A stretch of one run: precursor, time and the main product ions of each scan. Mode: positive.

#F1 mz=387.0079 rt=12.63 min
small, <10%: 128.144	129.149	167.055	173.121	201.960	215.044	270.841	324.002	326.194	347.145
large, >10%: 116.054	172.115	201.938	223.066	275.084	299.062	344.144	344.226	345.149	346.147	385.291	387.012

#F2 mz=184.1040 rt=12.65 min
small, <10%: 96.972	98.968	99.935	99.969	100.933	100.955	115.980	116.950	117.944	117.980	118.971	127.976	128.938	131.978	140.964	141.960	159.966
large, >10%: 97.968	113.963	116.973	118.942	126.966

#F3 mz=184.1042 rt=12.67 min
small, <10%: 95.972	96.938	98.965	100.933	114.951	117.944	117.978	118.966	128.938	128.966	129.968	131.972	132.974	159.966
large, >10%: 96.972	97.969	113.963	116.971	118.942	126.967	127.973	141.959

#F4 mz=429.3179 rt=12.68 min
small, <10%: 113.960	121.064	121.101	140.116	149.091	171.005	172.113	173.872	187.039	204.130	216.134	218.098	288.081	309.281	312.340	317.119	318.114
large, >10%: 139.109	185.118	311.295	312.293	429.317

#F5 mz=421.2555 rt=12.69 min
small, <10%: 109.101	111.079	126.973	133.089	133.104	142.060	149.027	155.071	166.018	175.034	209.126	217.875	226.985	293.139	324.298	337.196	337.975	352.251	370.848
large, >10%: 127.111	165.014	419.278

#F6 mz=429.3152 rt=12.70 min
small, <10%: 95.088	97.102	116.052	121.062	121.104	135.994	149.092	157.118	169.085	186.115	203.130	215.869	261.141	313.305	317.091	322.821	370.177
large, >10%: 139.112	185.120	311.294	312.297	429.318

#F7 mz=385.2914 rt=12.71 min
small, <10%: 101.064	122.064	132.081	181.013	184.012	187.025	196.955	211.957	228.091	235.890	240.848	241.090	262.037	309.184	310.344	325.338	338.366	350.158	360.261
large, >10%: 116.052	344.147	385.292

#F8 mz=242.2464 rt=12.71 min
large, >10%: 97.969	100.084	101.061	102.092	105.013	112.958	113.962	114.957	114.978	115.978	116.105	116.949	125.964	128.953	130.963	132.964	134.112	149.981	158.965	159.965	160.986	178.964

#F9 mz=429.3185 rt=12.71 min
small, <10%: 95.083	97.100	111.079	111.113	119.081	121.101	125.996	139.110	169.089	170.007	175.829	185.117	196.000	252.894	264.879	279.841	289.099	311.350	312.298	317.126
large, >10%: 311.293	429.319

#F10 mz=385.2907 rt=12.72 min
small, <10%: 99.061	116.051	120.087	121.072	139.029	141.020	143.959	182.025	182.994	183.021	199.934	201.939	212.066	217.105	236.143	272.105	274.827	312.155	326.180	346.137
large, >10%: 344.140	385.291

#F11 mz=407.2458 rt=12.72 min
small, <10%: 95.092	105.037	113.127	147.105	149.055	154.006	165.022	183.129	199.880	224.157	235.008	237.014	269.291	273.251	280.895	291.035	305.040	312.982
large, >10%: 111.075	149.023	150.032	405.260

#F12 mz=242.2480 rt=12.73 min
large, >10%: 95.090	101.057	102.090	112.956	113.972	114.091	114.956	115.977	116.951	119.030	119.086	121.110	124.964	128.952	130.968	131.974	134.071	134.982	135.975	158.105	226.095	242.246

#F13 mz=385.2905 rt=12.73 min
small, <10%: 111.078	116.055	130.013	155.006	169.990	172.007	198.044	214.912	221.873	227.084	235.034	235.868	258.078	265.011	270.037	296.969	298.181	302.038	318.321
large, >10%: 97.100	344.147	385.292

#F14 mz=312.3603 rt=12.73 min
small, <10%: 99.933	106.037	111.079	113.962	121.102	125.000	131.095	137.993	139.126	147.114	161.121	163.143	169.876	173.876	187.908	196.044	225.040	254.842	271.185	307.835
large, >10%: 95.089	312.362

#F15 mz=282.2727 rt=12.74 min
large, >10%: 95.084	96.088	97.069	97.101	100.077	105.069	107.088	108.086	109.100	113.971	116.983	120.090	129.001	130.980	138.991	144.983	154.994	171.037	185.042	234.927	242.244	243.251

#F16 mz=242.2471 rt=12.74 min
large, >10%: 95.114	100.076	100.969	101.069	102.091	107.084	109.977	114.098	114.955	115.956	116.105	116.946	118.076	128.951	130.964	131.970	132.963	141.958	151.092	156.178	174.967	242.250

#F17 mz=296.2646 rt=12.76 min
small, <10%: 97.981	108.042	163.887	165.031	181.154	220.881	225.847
large, >10%: 95.048	95.086	107.084	109.101	115.965	117.958	121.101	127.114	134.097	135.095	135.120	149.064	161.133	226.121	227.132

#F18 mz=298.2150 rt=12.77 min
small, <10%: 97.063	99.082	105.074	109.055	117.957	127.999	154.990	186.088	207.040	214.000	225.117	228.132	228.158	256.265	265.017
large, >10%: 95.085	109.101	134.096	135.098	226.126	227.129	298.218

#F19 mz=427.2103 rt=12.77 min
small, <10%: 95.082	127.108	137.133	156.001	168.072	189.014	209.031	278.811	317.104	317.276	318.076
large, >10%: 121.102	139.110	167.067	185.119	203.132	299.081	311.302	315.084	316.088	388.091	427.208

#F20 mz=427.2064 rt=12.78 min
small, <10%: 111.041	133.076	146.101	168.069	171.008	260.847	299.083	309.774	315.878	317.097	327.826	370.151	388.078	406.143
large, >10%: 139.114	167.067	185.114	203.128	311.294	315.084	316.100	427.207

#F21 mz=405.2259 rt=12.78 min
small, <10%: 100.955	109.063	126.102	128.082	139.003	147.138	168.041	179.005	229.900	231.990	239.158	253.043	270.812	271.869	309.814	349.204	397.012
large, >10%: 99.082	125.096	127.073	149.022	150.023

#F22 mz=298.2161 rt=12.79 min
small, <10%: 153.132	226.930
large, >10%: 95.087	97.065	103.080	105.070	107.087	109.103	113.100	114.963	116.961	119.087	121.100	134.094	135.112	169.115	225.116	226.119	227.127	227.153	228.138	298.214

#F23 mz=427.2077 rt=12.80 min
small, <10%: 107.090	128.960	153.098	168.065	171.004	185.074	189.011	278.910	299.096	324.334	382.031	388.074
large, >10%: 121.102	139.114	167.067	185.117	203.128	311.290	315.086	316.085	316.121	427.204

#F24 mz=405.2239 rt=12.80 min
small, <10%: 97.096	107.084	125.098	150.027	151.023	165.017	199.025	211.028	235.103	241.820	290.790	300.338	304.198	323.821	341.289	341.811
large, >10%: 99.079	109.066	127.077	128.075	149.022	338.243

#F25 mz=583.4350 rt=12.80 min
small, <10%: 131.035	177.116	177.145	223.038	283.181	363.238	376.123	408.712	424.281	433.321	434.431	493.361
large, >10%: 99.115	133.084	267.068	343.111	357.837	408.804	426.030	443.242	581.359	583.441

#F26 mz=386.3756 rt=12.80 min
large, >10%: 113.037	116.053	131.088	136.963	149.019	156.996	162.007	168.026	176.113	193.056	201.942	211.939	223.064	239.027	279.343	294.310	295.319	299.058	311.129	344.149	384.405	386.371

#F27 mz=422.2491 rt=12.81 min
large, >10%: 99.081	109.105	114.055	127.074	127.110	149.022	165.011	203.997	229.146	235.953	243.898	248.914	264.089	289.029	294.172	331.189	339.215	342.782	354.197	360.184	420.275	420.331

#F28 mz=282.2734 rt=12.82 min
large, >10%: 95.085	96.077	97.067	97.101	100.079	105.077	107.085	108.091	109.098	111.078	114.094	121.098	123.119	133.104	135.124	149.028	162.979	183.011	190.870	200.865	242.242	243.250

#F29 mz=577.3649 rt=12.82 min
large, >10%: 113.128	133.085	134.091	151.083	177.114	177.158	213.937	233.197	277.219	334.975	343.213	369.861	376.720	382.261	394.936	420.793	421.841	443.159	541.847	561.307	561.351	575.402

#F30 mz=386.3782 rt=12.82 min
large, >10%: 116.054	116.073	120.089	140.997	149.022	162.044	168.058	172.971	175.004	207.037	207.178	216.061	223.059	225.052	257.825	281.055	294.319	295.333	305.169	344.135	344.175	345.149

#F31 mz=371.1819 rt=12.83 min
small, <10%: 98.105	113.968	119.082	135.126	147.117	149.139	153.076	161.013	221.874	260.094	278.953
large, >10%: 111.041	121.065	171.007	201.865	205.969	259.055	260.059	283.247	324.323	325.330	371.182

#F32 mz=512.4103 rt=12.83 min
small, <10%: 131.064	169.193	185.129	195.165	233.983	235.092	328.988	383.113	426.284	496.232
large, >10%: 99.117	113.134	117.091	127.146	133.086	134.092	177.116	256.267	313.107	425.228	426.241	495.236

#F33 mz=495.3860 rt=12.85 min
small, <10%: 111.120	113.979	114.135	121.028	153.056	159.083	178.114	199.007	286.057	294.298	337.056	342.806	373.430	387.740	406.779	425.228	495.380
large, >10%: 113.130	133.085	149.022	306.074	493.316

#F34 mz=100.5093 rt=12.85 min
large, >10%: 95.952	96.008	96.946	98.963

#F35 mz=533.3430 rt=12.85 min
small, <10%: 102.093	153.065	189.005	194.002	201.081	209.133	233.192	250.176	259.048	324.023	349.252	352.144	383.054	412.260	412.299	479.100	486.731
large, >10%: 277.209	318.801	370.165	531.394	533.346

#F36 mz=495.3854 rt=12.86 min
small, <10%: 99.117	107.070	113.060	124.986	141.026	141.095	149.033	169.194	197.042	203.004	213.237	253.193	257.283	261.053	285.010	322.186	344.420	360.830	366.813
large, >10%: 133.086	134.087	493.317

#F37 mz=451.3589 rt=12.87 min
small, <10%: 97.102	99.116	195.959	215.080	238.165	253.775	256.905	272.965	275.049	283.141	289.195	356.320	364.850	413.230	449.117
large, >10%: 113.129	133.087	138.030	177.114	407.200	449.283	449.329

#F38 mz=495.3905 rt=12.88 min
small, <10%: 113.128	127.055	129.103	144.064	168.152	183.146	242.955	297.284	305.983	335.331	342.380	342.979	347.731	354.203	382.222	396.394	413.689	421.155	461.248
large, >10%: 133.085	149.023	493.312

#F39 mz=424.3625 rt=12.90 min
large, >10%: 97.104	97.969	115.960	127.150	133.086	134.094	139.990	149.018	166.022	167.074	172.884	175.166	177.105	177.122	185.122	188.998	190.006	203.126	213.878	214.208	276.839	376.209

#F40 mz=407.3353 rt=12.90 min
large, >10%: 95.093	99.121	113.134	127.076	133.085	150.046	151.123	165.019	168.025	174.122	188.990	195.172	200.880	229.057	251.099	257.040	275.053	296.934	335.180	336.209	405.259	405.333

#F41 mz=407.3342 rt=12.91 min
large, >10%: 99.079	109.101	111.131	127.076	127.114	133.088	149.029	165.012	168.030	179.014	183.008	201.022	239.034	239.059	257.039	274.061	275.055	275.104	293.055	303.177	405.262	405.305

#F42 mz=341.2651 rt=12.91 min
large, >10%: 97.100	100.969	109.099	121.105	131.930	144.953	158.989	172.991	174.987	185.010	199.001	205.026	213.868	215.975	241.035	249.034	259.044	260.045	261.056	277.058	337.097	341.264

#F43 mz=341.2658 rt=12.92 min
small, <10%: 158.993	168.992	172.991	174.007	176.996	189.008	191.000	199.001	240.230	243.038	260.047	261.065	277.061
large, >10%: 95.083	170.994	174.995	184.983	186.990	239.037	241.038	259.046	341.266

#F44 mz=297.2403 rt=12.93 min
large, >10%: 95.086	97.067	97.100	109.100	111.118	121.098	123.082	138.981	139.116	140.995	142.942	152.995	153.126	154.948	165.017	174.994	182.014	183.008	195.055	200.023	201.015	239.036

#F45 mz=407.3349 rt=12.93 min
large, >10%: 99.045	121.105	133.081	149.024	178.998	183.010	195.045	201.019	237.039	238.040	239.035	241.128	255.040	256.048	257.048	273.063	274.053	275.056	289.070	293.066	303.166	405.258

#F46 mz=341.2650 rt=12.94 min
small, <10%: 131.002	142.997	144.991	159.003	160.988	168.996	172.996	174.984	183.008	184.990	186.981	243.037	257.043	275.057	279.048
large, >10%: 170.992	189.003	199.007	241.038	259.046	261.038	341.269

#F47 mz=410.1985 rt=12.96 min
small, <10%: 149.022
large, >10%: 97.102	173.065	183.010	189.004	193.025	201.021	209.030	212.038	238.030	239.038	240.034	241.040	256.056	257.046	258.048	259.051	274.058	275.057	276.064	276.105	329.187

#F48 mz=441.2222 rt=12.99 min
small, <10%: 121.098	137.137	167.129	179.065	183.000	311.290	313.109	439.254
large, >10%: 163.071	165.096	167.103	181.083	182.087	183.102	189.020	301.147	302.159	327.080	329.100	330.100	331.112	332.121

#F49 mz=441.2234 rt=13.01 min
small, <10%: 163.078	165.083	182.154	183.135	184.098	193.006	223.062	229.164	301.150	425.228
large, >10%: 149.023	167.108	181.082	182.091	183.097	189.014	311.294	329.095	330.102	331.118	332.115	441.229

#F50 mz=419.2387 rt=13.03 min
large, >10%: 95.090	97.110	113.098	114.053	123.077	127.118	129.018	139.003	141.093	141.125	149.023	157.009	165.016	166.023	167.030	172.009	173.995	185.087	229.066	247.087	352.197	417.278

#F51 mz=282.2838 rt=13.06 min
small, <10%: 96.087	98.096	108.086	111.084	125.096	131.085	135.116	137.130	147.113	163.146
large, >10%: 95.085	97.064	97.102	100.078	105.070	107.085	109.101	114.090	119.085	121.103	123.116	133.101

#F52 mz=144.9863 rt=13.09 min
small, <10%: 96.957	101.975	105.953	106.007	107.044	115.055	116.970	122.016	124.012	126.969	130.962	130.986	132.967	135.975	137.983
large, >10%: 103.955	121.965	123.963	131.960	133.960

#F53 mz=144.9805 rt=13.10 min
small, <10%: 99.959	102.886	104.944	105.951	111.945	117.055	118.965	122.965	128.959	130.944	130.969	134.010	135.001
large, >10%: 100.950	103.057	103.957	112.951	118.065	121.966	123.964	131.961	133.958

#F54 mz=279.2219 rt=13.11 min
small, <10%: 96.089	109.067	111.081	114.092	123.081	128.106	135.116	137.132	147.115	161.130
large, >10%: 95.086	97.066	97.101	100.077	105.069	107.085	109.101	119.087	121.100	123.116	133.100	149.023

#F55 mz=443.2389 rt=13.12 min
small, <10%: 143.101	329.099
large, >10%: 107.089	111.046	125.094	139.110	171.005	181.078	183.097	189.014	189.048	190.021	259.056	260.060	301.141	302.136	331.114	371.181	372.186	372.226	441.226	443.233

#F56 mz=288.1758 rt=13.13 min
small, <10%: 97.102	109.097	119.102	130.003	135.036	139.113	160.988	161.056	163.082	180.913	186.140	197.148	199.878	210.027	213.057	273.159
large, >10%: 113.059	119.085	134.099	196.112	197.115	288.175

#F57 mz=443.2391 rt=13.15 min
small, <10%: 127.113	171.004
large, >10%: 111.041	133.090	165.096	167.107	183.100	189.014	205.020	259.058	260.067	301.140	302.145	329.086	331.118	332.113	371.189	372.182	441.222	441.345	441.393	443.239

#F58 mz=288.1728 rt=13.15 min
small, <10%: 97.968	116.069	117.968	121.095	131.957	134.095	139.133	151.949	155.967	157.098	166.071	169.100	178.073	179.117	180.963	185.129	204.094	210.132
large, >10%: 110.071	119.085	196.112	197.112

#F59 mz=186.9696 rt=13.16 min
small, <10%: 100.961	101.967	115.977	119.971	134.979	136.960	153.991	170.095
large, >10%: 97.969	98.963	99.968	100.929	113.963	116.970	117.977	118.941	118.967	121.964	126.967	127.974	128.964	131.973

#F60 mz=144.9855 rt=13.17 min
small, <10%: 99.954	104.959	106.068	107.060	111.963	116.977	124.015	124.967	134.967	135.985	137.987	138.948
large, >10%: 103.956	105.954	121.966	122.969	123.964	131.959	133.960

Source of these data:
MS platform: compact
This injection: run type: blank; method: LC-MS/MS, Bruker compact
Study: 20200304 WT laeA P.solitum extracts
